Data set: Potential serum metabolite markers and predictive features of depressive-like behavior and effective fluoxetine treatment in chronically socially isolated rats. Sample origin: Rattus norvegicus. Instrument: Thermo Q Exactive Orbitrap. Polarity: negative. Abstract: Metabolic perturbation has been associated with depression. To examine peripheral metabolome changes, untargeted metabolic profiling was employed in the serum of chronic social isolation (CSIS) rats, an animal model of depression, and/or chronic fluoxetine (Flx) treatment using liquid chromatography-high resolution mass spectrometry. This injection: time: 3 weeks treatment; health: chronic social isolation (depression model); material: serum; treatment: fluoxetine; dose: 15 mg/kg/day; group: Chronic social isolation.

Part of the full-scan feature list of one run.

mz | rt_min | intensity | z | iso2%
293.049 | 10.20 | 1.4e5 | - | -
131.073 | 10.20 | 1.4e5 | - | -
367.105 | 10.20 | 1.4e5 | - | -
163.026 | 10.20 | 1.1e5 | - | -
198.024 | 10.20 | 1.1e5 | - | -
89.022 | 10.25 | 4.5e5 | - | -
315.093 | 10.25 | 3.8e5 | - | -
155.875 | 10.25 | 2.3e5 | - | -
86.000 | 10.25 | 2.1e5 | - | -
187.943 | 10.25 | 1.7e5 | - | -
136.864 | 10.25 | 1.5e5 | - | -
157.873 | 10.25 | 1.5e5 | - | -
209.067 | 10.25 | 1.5e5 | - | -
115.005 | 10.25 | 1.5e5 | - | -
145.015 | 10.25 | 1.4e5 | - | -
162.983 | 10.25 | 5.6e4 | - | -
229.937 | 10.25 | 5.4e4 | - | -
104.955 | 10.25 | 5.2e4 | - | -
89.036 | 10.31 | 3.6e4 | - | -
108.903 | 10.36 | 1.3e5 | - | -
110.900 | 10.36 | 9.7e4 | - | -
140.987 | 10.36 | 8.7e4 | - | -
83.025 | 10.36 | 8.1e4 | - | -
66.010 | 10.36 | 7.5e4 | - | -
146.940 | 10.36 | 7.4e4 | - | -
89.033 | 10.36 | 4.0e4 | - | -
174.908 | 10.42 | 1.9e5 | - | -
130.052 | 10.42 | 1.5e5 | - | -
190.929 | 10.42 | 1.3e5 | - | -
73.971 | 10.42 | 1.2e5 | - | -
176.906 | 10.42 | 9.1e4 | - | -
540.330 | 10.42 | 7.6e4 | - | -
116.073 | 10.42 | 7.4e4 | - | -
157.013 | 10.42 | 5.9e4 | - | -
278.124 | 10.42 | 5.4e4 | - | -
221.013 | 10.42 | 3.8e4 | - | -
132.068 | 10.47 | 2.8e5 | - | -
99.927 | 10.47 | 1.0e5 | - | -
115.922 | 10.47 | 8.5e4 | - | -
113.990 | 10.47 | 3.0e4 | - | -
309.023 | 10.53 | 7.4e4 | - | -
120.929 | 10.58 | 3.4e5 | - | -
372.812 | 10.58 | 1.8e5 | - | -
129.000 | 10.58 | 1.6e5 | - | -
218.992 | 10.58 | 1.6e5 | - | -
288.851 | 10.58 | 1.2e5 | - | -
448.831 | 10.58 | 1.0e5 | - | -
89.015 | 10.58 | 8.4e4 | - | -
89.034 | 10.58 | 7.7e4 | - | -
470.875 | 10.58 | 5.4e4 | - | -
386.914 | 10.58 | 5.1e4 | - | -
303.083 | 10.58 | 3.5e4 | - | -
162.958 | 10.58 | 3.5e4 | - | -
204.890 | 10.58 | 2.9e4 | - | -
112.017 | 10.58 | 2.2e4 | - | -
720.687 | 10.64 | 5.2e5 | - | -
468.801 | 10.64 | 4.5e5 | - | -
884.612 | 10.64 | 4.3e5 | - | -
804.648 | 10.64 | 4.2e5 | - | -
384.839 | 10.64 | 3.7e5 | - | -
370.815 | 10.64 | 3.1e5 | - | -
286.853 | 10.64 | 2.7e5 | - | -
340.908 | 10.64 | 2.6e5 | - | -
538.737 | 10.64 | 2.4e5 | - | -
300.878 | 10.64 | 2.4e5 | - | -
454.776 | 10.64 | 2.4e5 | - | -
424.870 | 10.64 | 2.1e5 | - | -
508.831 | 10.64 | 2.0e5 | - | -
540.735 | 10.64 | 1.7e5 | - | -
622.700 | 10.64 | 1.5e5 | - | -
256.947 | 10.64 | 1.4e5 | - | -
592.793 | 10.64 | 1.4e5 | - | -
624.697 | 10.64 | 1.3e5 | - | -
456.774 | 10.64 | 1.3e5 | - | -
706.661 | 10.64 | 1.1e5 | - | -
280.908 | 10.64 | 1.1e5 | - | -
676.755 | 10.64 | 1.0e5 | - | -
132.963 | 10.64 | 9.8e4 | - | -
792.620 | 10.64 | 9.6e4 | - | -
202.893 | 10.64 | 8.5e4 | - | -
510.829 | 10.64 | 8.0e4 | - | -
616.754 | 10.64 | 7.7e4 | - | -
532.792 | 10.64 | 7.7e4 | - | -
760.716 | 10.64 | 7.5e4 | - | -
426.868 | 10.64 | 7.1e4 | - | -
708.659 | 10.64 | 7.1e4 | - | -
478.821 | 10.64 | 6.9e4 | - | -
790.623 | 10.64 | 6.3e4 | - | -
142.976 | 10.64 | 6.1e4 | - | -
342.907 | 10.64 | 6.1e4 | - | -
700.715 | 10.64 | 5.7e4 | - | -
170.971 | 10.64 | 5.5e4 | - | -
678.753 | 10.64 | 5.5e4 | - | -
554.836 | 10.64 | 5.4e4 | - | -
74.222 | 10.64 | 4.9e4 | - | -
145.951 | 10.64 | 4.8e4 | - | -
542.733 | 10.64 | 4.8e4 | - | -
534.791 | 10.64 | 3.4e4 | - | -
110.026 | 10.64 | 2.5e4 | - | -
128.954 | 10.70 | 2.7e5 | - | -
761.669 | 10.70 | 1.6e5 | - | -
128.923 | 10.70 | 1.4e5 | - | -
128.969 | 10.70 | 1.2e5 | - | -
364.870 | 10.70 | 1.1e5 | - | -
142.052 | 10.70 | 2.5e4 | - | -
190.929 | 10.75 | 2.5e5 | - | -
196.948 | 10.75 | 5.5e4 | - | -
224.078 | 10.75 | 4.7e4 | - | -
90.020 | 10.75 | 4.0e4 | - | -
144.046 | 10.75 | 3.3e4 | - | -
76.012 | 10.75 | 2.3e4 | - | -
114.021 | 10.80 | 2.2e4 | - | -
96.961 | 10.80 | 2.1e4 | - | -
89.022 | 10.86 | 3.8e5 | - | -
332.146 | 10.86 | 7.7e4 | - | -
758.913 | 10.86 | 6.3e4 | 2 | -
217.012 | 10.86 | 5.1e4 | - | -
251.077 | 10.86 | 3.0e4 | - | -
239.078 | 10.86 | 2.9e4 | - | -
138.032 | 10.86 | 2.5e4 | - | -
245.966 | 10.86 | 2.1e4 | - | -
101.935 | 10.86 | 1.7e4 | - | -
149.025 | 10.86 | 1.7e4 | - | -
68.014 | 10.86 | 1.0e4 | - | -
115.053 | 10.91 | 2.0e5 | - | -
250.130 | 10.91 | 1.1e5 | - | -
754.825 | 10.91 | 8.8e4 | 2 | -
290.065 | 10.91 | 7.9e4 | - | -
187.073 | 10.91 | 7.3e4 | - | -
173.094 | 10.91 | 4.2e4 | - | -
241.974 | 10.91 | 3.6e4 | - | -
117.930 | 10.91 | 3.5e4 | - | -
201.958 | 10.91 | 3.1e4 | - | -
82.954 | 10.91 | 1.9e4 | - | -
102.021 | 10.91 | 1.3e4 | - | -
541.334 | 10.91 | 1.1e4 | - | -
132.068 | 10.97 | 2.9e5 | - | -
147.031 | 10.97 | 2.6e5 | - | -
133.015 | 10.97 | 1.6e5 | - | -
231.932 | 10.97 | 1.4e5 | - | -
196.075 | 10.97 | 1.2e5 | - | -
289.973 | 10.97 | 1.1e5 | 1 | -
185.094 | 10.97 | 9.9e4 | - | -
302.136 | 10.97 | 7.7e4 | - | -
236.078 | 10.97 | 3.4e4 | - | -
100.927 | 10.97 | 2.6e4 | - | -
131.047 | 10.97 | 2.4e4 | - | -
568.361 | 10.97 | 1.7e4 | - | -
127.041 | 10.97 | 1.6e4 | - | -
217.953 | 10.97 | 1.5e4 | - | -
134.001 | 10.97 | 1.2e4 | - | -
194.083 | 10.97 | 1.1e4 | - | -
140.011 | 10.97 | 9.4e3 | - | -
269.088 | 11.02 | 4.4e5 | - | -
89.022 | 11.02 | 3.8e5 | - | -
149.047 | 11.02 | 3.5e5 | - | -
116.930 | 11.02 | 2.8e5 | - | -
132.869 | 11.02 | 1.6e5 | - | -
99.927 | 11.02 | 1.4e5 | - | -
247.044 | 11.02 | 1.2e5 | - | -
173.963 | 11.02 | 1.0e5 | - | -
155.875 | 11.02 | 8.2e4 | - | -
171.948 | 11.02 | 7.6e4 | - | -
155.953 | 11.02 | 6.4e4 | - | -
96.010 | 11.02 | 5.3e4 | - | -
795.876 | 11.02 | 4.6e4 | - | -
140.987 | 11.02 | 4.2e4 | - | -
157.873 | 11.02 | 3.8e4 | - | -
290.088 | 11.02 | 3.7e4 | - | -
135.036 | 11.02 | 3.1e4 | - | -
205.036 | 11.02 | 2.9e4 | - | -
174.957 | 11.02 | 2.8e4 | - | -
144.031 | 11.02 | 2.0e4 | - | -
162.983 | 11.02 | 1.9e4 | - | -
378.241 | 11.02 | 1.8e4 | - | -
151.041 | 11.02 | 1.8e4 | - | -
267.072 | 11.02 | 1.6e4 | - | -
203.937 | 11.02 | 1.6e4 | - | -
135.077 | 11.02 | 1.4e4 | - | -
115.016 | 11.02 | 1.1e4 | - | -
300.039 | 11.07 | 1.7e5 | - | -
221.013 | 11.07 | 1.3e5 | - | -
89.003 | 11.07 | 1.2e5 | - | -
134.866 | 11.07 | 9.2e4 | - | -
112.042 | 11.07 | 2.8e4 | - | -
115.005 | 11.07 | 2.5e4 | - | -
203.018 | 11.13 | 9.1e4 | - | -
112.979 | 11.18 | 2.9e5 | - | -
89.030 | 11.18 | 1.2e5 | - | -
84.991 | 11.24 | 4.0e5 | - | -
217.120 | 11.24 | 3.8e5 | - | -
104.955 | 11.24 | 3.3e5 | - | -
80.544 | 11.24 | 3.3e5 | - | -
306.919 | 11.24 | 3.3e5 | - | -
238.932 | 11.24 | 3.1e5 | - | -
374.906 | 11.24 | 2.5e5 | - | -
79.239 | 11.24 | 2.4e5 | - | -
578.869 | 11.24 | 2.3e5 | - | -
62.241 | 11.24 | 2.0e5 | - | -
68.995 | 11.24 | 1.8e5 | - | -
862.853 | 11.24 | 1.6e5 | - | -
685.864 | 11.24 | 1.5e5 | - | -
646.857 | 11.24 | 1.5e5 | - | -
154.997 | 11.24 | 1.3e5 | - | -
732.383 | 11.24 | 1.3e5 | - | -
308.916 | 11.24 | 1.2e5 | - | -
147.228 | 11.24 | 1.1e5 | - | -
376.904 | 11.24 | 9.4e4 | - | -
112.980 | 11.29 | 4.4e5 | - | -
863.380 | 11.29 | 4.4e5 | - | -
127.002 | 11.29 | 3.8e5 | - | -
262.976 | 11.29 | 3.7e5 | - | -
123.063 | 11.29 | 3.6e5 | - | -
712.899 | 11.29 | 3.0e5 | - | -
780.883 | 11.29 | 2.6e5 | 2 | -
746.889 | 11.29 | 2.1e5 | - | -
644.907 | 11.29 | 1.6e5 | - | -
814.880 | 11.29 | 1.5e5 | - | -
248.978 | 11.29 | 1.5e5 | - | -
603.917 | 11.29 | 1.3e5 | - | -
171.028 | 11.29 | 1.0e5 | - | -
659.893 | 11.29 | 9.4e4 | - | -
191.050 | 11.35 | 4.9e5 | - | -
119.055 | 11.35 | 4.2e5 | - | -
248.947 | 11.35 | 3.3e5 | - | -
112.974 | 11.35 | 2.8e5 | - | -
678.901 | 11.35 | 2.5e5 | - | -
442.894 | 11.35 | 2.3e5 | - | -
112.999 | 11.35 | 1.9e5 | - | -
595.906 | 11.35 | 1.7e5 | - | -
658.390 | 11.35 | 1.6e5 | - | -
130.231 | 11.35 | 1.2e5 | - | -
766.878 | 11.35 | 1.1e5 | - | -
194.989 | 11.35 | 1.1e5 | - | -
84.321 | 11.35 | 8.4e4 | - | -
671.905 | 11.35 | 8.2e4 | - | -
698.890 | 11.35 | 6.8e4 | - | -
452.889 | 11.40 | 2.4e5 | - | -
112.995 | 11.40 | 2.3e5 | - | -
115.922 | 11.40 | 1.1e5 | - | -
72.988 | 11.40 | 1.0e5 | - | -
895.343 | 11.40 | 9.9e4 | - | -
648.854 | 11.40 | 6.7e4 | - | -
249.066 | 11.40 | 5.7e4 | - | -
799.869 | 11.45 | 4.4e5 | - | -
833.862 | 11.45 | 3.3e5 | - | -
144.925 | 11.45 | 1.6e5 | - | -
800.370 | 11.45 | 1.6e5 | - | -
69.212 | 11.45 | 1.5e5 | - | -
664.395 | 11.45 | 1.5e5 | - | -
112.973 | 11.45 | 1.2e5 | - | -
651.871 | 11.45 | 1.0e5 | - | -
747.389 | 11.45 | 9.5e4 | - | -
753.853 | 11.45 | 9.3e4 | - | -
164.224 | 11.45 | 7.3e4 | - | -
69.212 | 11.45 | 6.8e4 | - | -
73.101 | 11.45 | 5.6e4 | - | -
95.653 | 11.45 | 5.4e4 | - | -
738.888 | 11.51 | 5.3e5 | 1 | -
697.887 | 11.51 | 5.2e5 | - | -
629.899 | 11.51 | 5.2e5 | - | -
861.350 | 11.51 | 4.9e5 | 2 | -
496.949 | 11.51 | 3.4e5 | - | -
806.876 | 11.51 | 2.9e5 | - | -
588.946 | 11.51 | 1.8e5 | - | -
555.405 | 11.51 | 1.7e5 | - | -
768.899 | 11.51 | 1.7e5 | - | -
867.856 | 11.51 | 1.5e5 | - | -
76.767 | 11.51 | 1.4e5 | - | -
617.877 | 11.51 | 1.4e5 | - | -
787.846 | 11.51 | 1.3e5 | - | -
719.859 | 11.51 | 1.1e5 | - | -
113.012 | 11.51 | 9.1e4 | - | -
65.547 | 11.51 | 7.1e4 | - | -
428.961 | 11.56 | 4.0e5 | - | -
894.842 | 11.56 | 3.2e5 | - | -
564.936 | 11.56 | 3.1e5 | - | -
88.099 | 11.56 | 2.7e5 | - | -
316.963 | 11.56 | 2.6e5 | - | -
112.956 | 11.56 | 2.5e5 | - | -
632.924 | 11.56 | 2.5e5 | - | -
700.912 | 11.56 | 1.9e5 | - | -
65.434 | 11.56 | 1.8e5 | - | -
874.863 | 11.56 | 1.3e5 | - | -
84.322 | 11.56 | 1.1e5 | - | -
610.912 | 11.56 | 1.1e5 | - | -
180.984 | 11.67 | 1.4e5 | - | -
203.018 | 11.67 | 6.2e4 | - | -
74.025 | 11.72 | 2.5e5 | - | -
113.018 | 11.72 | 2.1e5 | - | -
329.010 | 11.78 | 5.4e4 | - | -
100.935 | 11.83 | 2.1e5 | - | -
394.890 | 11.83 | 7.5e4 | - | -
119.055 | 11.83 | 5.4e4 | - | -
171.029 | 11.83 | 5.2e4 | - | -
89.003 | 11.89 | 8.6e4 | - | -
205.036 | 11.89 | 4.2e4 | - | -
125.019 | 11.94 | 2.3e5 | - | -
71.014 | 11.94 | 1.7e5 | - | -
393.050 | 11.94 | 1.6e5 | - | -
461.038 | 11.94 | 1.4e5 | - | -
129.021 | 11.94 | 7.5e4 | - | -
102.029 | 11.94 | 3.8e4 | - | -
93.009 | 11.94 | 3.7e4 | - | -
191.995 | 11.94 | 3.4e4 | - | -
203.021 | 12.00 | 5.1e5 | - | -
89.022 | 12.00 | 4.0e5 | - | -
325.125 | 12.00 | 3.8e5 | - | -
109.042 | 12.00 | 2.3e5 | - | -
125.037 | 12.00 | 2.1e5 | - | -
325.063 | 12.00 | 1.9e5 | - | -
205.018 | 12.00 | 1.9e5 | - | -
271.007 | 12.00 | 9.9e4 | - | -
198.024 | 12.00 | 9.2e4 | - | -
176.057 | 12.00 | 7.7e4 | - | -
98.026 | 12.00 | 5.9e4 | - | -
162.050 | 12.00 | 4.9e4 | - | -
219.015 | 12.00 | 4.5e4 | - | -
86.025 | 12.00 | 4.3e4 | - | -
73.030 | 12.00 | 4.2e4 | - | -
387.114 | 12.05 | 2.4e5 | - | -
263.038 | 12.05 | 7.6e4 | - | -
72.993 | 12.05 | 6.4e4 | - | -
295.092 | 12.05 | 3.5e4 | - | -
61.988 | 12.11 | 1.8e5 | - | -
300.013 | 12.11 | 1.7e5 | - | -
129.977 | 12.11 | 1.1e5 | - | -
261.023 | 12.11 | 1.0e5 | - | -
66.010 | 12.11 | 8.3e4 | - | -
150.999 | 12.11 | 2.8e4 | - | -
102.057 | 12.11 | 2.5e4 | - | -
272.086 | 12.16 | 3.5e5 | - | -
307.997 | 12.16 | 2.4e5 | - | -
86.000 | 12.16 | 2.2e5 | - | -
267.021 | 12.16 | 2.0e5 | - | -
299.097 | 12.16 | 1.1e5 | - | -
89.047 | 12.16 | 1.0e5 | - | -
89.035 | 12.16 | 9.0e4 | - | -
243.060 | 12.16 | 8.8e4 | - | -
89.016 | 12.16 | 6.7e4 | - | -
138.032 | 12.16 | 4.4e4 | - | -
280.104 | 12.16 | 3.9e4 | - | -
149.025 | 12.16 | 2.3e4 | - | -
175.026 | 12.16 | 1.5e4 | - | -
99.046 | 12.16 | 1.4e4 | - | -
84.944 | 12.16 | 1.2e4 | - | -
169.088 | 12.16 | 1.0e4 | - | -
75.967 | 12.16 | 8.1e3 | - | -
145.099 | 12.21 | 4.9e5 | - | -
148.063 | 12.21 | 4.5e5 | - | -
284.099 | 12.21 | 4.1e5 | - | -
235.067 | 12.21 | 4.0e5 | - | -
147.031 | 12.21 | 3.6e5 | - | -
176.031 | 12.21 | 2.8e5 | - | -
72.009 | 12.21 | 2.1e5 | - | -
105.033 | 12.21 | 1.6e5 | - | -
256.092 | 12.21 | 1.5e5 | - | -
201.089 | 12.21 | 1.4e5 | - | -
196.055 | 12.21 | 1.4e5 | - | -
161.995 | 12.21 | 1.3e5 | - | -
171.078 | 12.21 | 7.0e4 | - | -
111.021 | 12.21 | 6.0e4 | - | -
275.086 | 12.21 | 6.0e4 | - | -
95.026 | 12.21 | 5.8e4 | - | -
197.056 | 12.21 | 3.4e4 | - | -
217.083 | 12.21 | 3.3e4 | - | -
88.005 | 12.21 | 3.2e4 | - | -
250.093 | 12.21 | 2.7e4 | - | -
144.031 | 12.21 | 2.4e4 | - | -
102.021 | 12.21 | 2.2e4 | - | -
89.041 | 12.21 | 2.1e4 | - | -
141.020 | 12.21 | 2.0e4 | - | -
378.241 | 12.21 | 1.9e4 | - | -
171.104 | 12.21 | 1.4e4 | - | -
551.761 | 12.21 | 1.4e4 | - | -
189.014 | 12.27 | 3.4e5 | - | -
89.003 | 12.27 | 1.1e5 | - | -
96.010 | 12.27 | 6.2e4 | - | -
176.021 | 12.27 | 5.3e4 | - | -
308.099 | 12.27 | 5.0e4 | - | -
230.997 | 12.27 | 2.5e4 | - | -
324.093 | 12.27 | 2.2e4 | - | -
128.073 | 12.27 | 1.7e4 | - | -
130.959 | 12.27 | 1.2e4 | - | -
200.018 | 12.32 | 1.4e5 | - | -
222.000 | 12.32 | 9.6e4 | - | -
88.041 | 12.32 | 8.0e4 | - | -
235.926 | 12.32 | 4.0e4 | - | -
242.115 | 12.32 | 4.0e4 | - | -
115.005 | 12.32 | 3.1e4 | - | -
269.076 | 12.32 | 2.6e4 | - | -
112.017 | 12.32 | 2.0e4 | - | -
75.009 | 12.38 | 4.0e5 | - | -
219.099 | 12.38 | 8.8e4 | - | -
205.028 | 12.38 | 4.0e4 | - | -
136.038 | 12.38 | 2.9e4 | - | -
228.108 | 12.38 | 2.8e4 | - | -
140.036 | 12.38 | 2.7e4 | - | -
178.881 | 12.38 | 2.4e4 | - | -
289.987 | 12.38 | 2.4e4 | - | -
